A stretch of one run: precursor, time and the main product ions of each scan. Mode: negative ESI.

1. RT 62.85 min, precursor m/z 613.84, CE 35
(299.27, 23%), (331.04, 26%), (336.78, 14%), (351.79, 10%)
(389.27, 11%), (420.22, 17%), (443.34, 14%), (447.15, 28%)
(453.24, 9%), (455.21, 46%), (499.49, 21%), (525.77, 58%)
(532.46, 28%), (535.97, 17%), (540.50, 17%), (542.02, 33%)
(551.18, 50%), (557.33, 11%), (567.61, 100%), (569.55, 47%)
(575.47, 18%), (576.91, 62%), (581.43, 33%), (584.94, 17%)
(591.87, 18%), (595.31, 38%), (595.96, 49%), (597.24, 9%)

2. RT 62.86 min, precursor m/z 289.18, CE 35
(271.19, 100%), (273.28, 3%)

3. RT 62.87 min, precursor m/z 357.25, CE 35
(183.38, 3%), (203.98, 2%), (257.04, 5%), (257.70, 3%)
(277.38, 6%), (295.32, 4%), (299.13, 7%), (311.10, 17%)
(313.30, 4%), (315.28, 8%), (321.11, 5%), (322.11, 3%)
(323.20, 10%), (329.01, 3%), (339.24, 100%), (341.15, 14%)
(351.15, 3%)

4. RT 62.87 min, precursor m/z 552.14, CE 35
(219.81, 24%), (221.12, 10%), (221.95, 53%), (345.24, 10%)
(347.93, 6%), (350.23, 8%), (430.32, 8%), (452.90, 6%)
(455.27, 13%), (456.23, 79%), (462.35, 8%), (463.78, 14%)
(471.04, 7%), (478.16, 22%), (482.26, 11%), (483.88, 27%)
(498.06, 11%), (505.32, 27%), (506.21, 36%), (507.70, 24%)
(508.66, 6%), (514.38, 34%), (515.00, 9%), (516.03, 100%)
(531.49, 7%), (533.96, 85%), (535.39, 8%), (542.87, 13%)

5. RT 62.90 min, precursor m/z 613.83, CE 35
(227.21, 14%), (283.52, 17%), (355.51, 10%), (408.17, 12%)
(468.86, 16%), (479.55, 11%), (483.11, 8%), (512.97, 23%)
(517.27, 100%), (523.90, 7%), (525.43, 5%), (531.45, 29%)
(539.50, 8%), (544.79, 18%), (546.13, 19%), (556.41, 13%)
(566.91, 34%), (567.96, 23%), (570.21, 11%), (574.41, 21%)
(576.90, 7%), (578.13, 22%), (590.70, 21%), (595.55, 32%)
(596.39, 25%), (598.87, 10%), (605.13, 22%), (614.02, 9%)

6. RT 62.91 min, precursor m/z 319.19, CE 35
(207.07, 4%), (241.35, 19%), (247.08, 3%), (257.20, 14%)
(273.61, 2%), (274.99, 14%), (283.09, 5%), (301.18, 100%)

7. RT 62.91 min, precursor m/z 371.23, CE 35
(200.96, 5%), (241.21, 3%), (255.27, 3%), (259.34, 5%)
(267.00, 2%), (269.06, 3%), (281.05, 2%), (287.11, 4%)
(309.29, 4%), (313.09, 3%), (325.22, 8%), (327.27, 12%)
(328.95, 3%), (335.24, 27%), (336.04, 8%), (337.14, 7%)
(353.32, 100%), (355.36, 5%), (371.04, 3%)

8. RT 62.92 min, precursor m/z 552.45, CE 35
(203.81, 17%), (219.81, 14%), (220.90, 4%), (221.84, 48%)
(346.31, 5%), (368.02, 8%), (426.25, 9%), (443.08, 16%)
(451.37, 7%), (454.42, 19%), (456.27, 100%), (462.24, 8%)
(479.28, 31%), (488.70, 14%), (495.08, 5%), (495.94, 5%)
(506.20, 10%), (508.06, 27%), (508.67, 6%), (514.13, 25%)
(516.09, 42%), (517.19, 6%), (519.55, 17%), (529.65, 15%)
(534.34, 66%), (534.99, 10%), (543.28, 9%), (549.78, 5%)

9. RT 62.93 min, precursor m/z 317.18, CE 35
(273.07, 4%), (281.22, 15%), (299.22, 100%)

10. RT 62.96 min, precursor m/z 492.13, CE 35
(371.97, 3%), (400.52, 3%), (421.97, 3%), (423.21, 2%)
(445.29, 32%), (445.90, 11%), (446.59, 6%), (454.32, 39%)
(455.41, 17%), (456.20, 100%), (457.32, 7%), (473.82, 3%)
(475.04, 4%), (477.42, 3%)

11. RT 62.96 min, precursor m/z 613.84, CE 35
(217.72, 12%), (298.37, 8%), (313.55, 35%), (324.21, 22%)
(359.03, 36%), (399.96, 25%), (409.04, 15%), (412.29, 10%)
(514.10, 26%), (517.42, 14%), (522.44, 100%), (529.07, 28%)
(544.96, 17%), (550.13, 15%), (554.97, 51%), (556.11, 68%)
(557.97, 13%), (567.08, 26%), (568.37, 24%), (569.63, 12%)
(578.35, 77%), (580.41, 23%), (581.28, 10%), (588.88, 8%)
(589.97, 31%), (594.06, 65%), (595.07, 56%), (596.17, 19%)

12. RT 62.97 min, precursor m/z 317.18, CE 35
(281.27, 13%), (283.32, 2%), (299.19, 100%)

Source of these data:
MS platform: LTQ-FT (Thermo Fisher Scientific)
Sample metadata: blank injection
Study: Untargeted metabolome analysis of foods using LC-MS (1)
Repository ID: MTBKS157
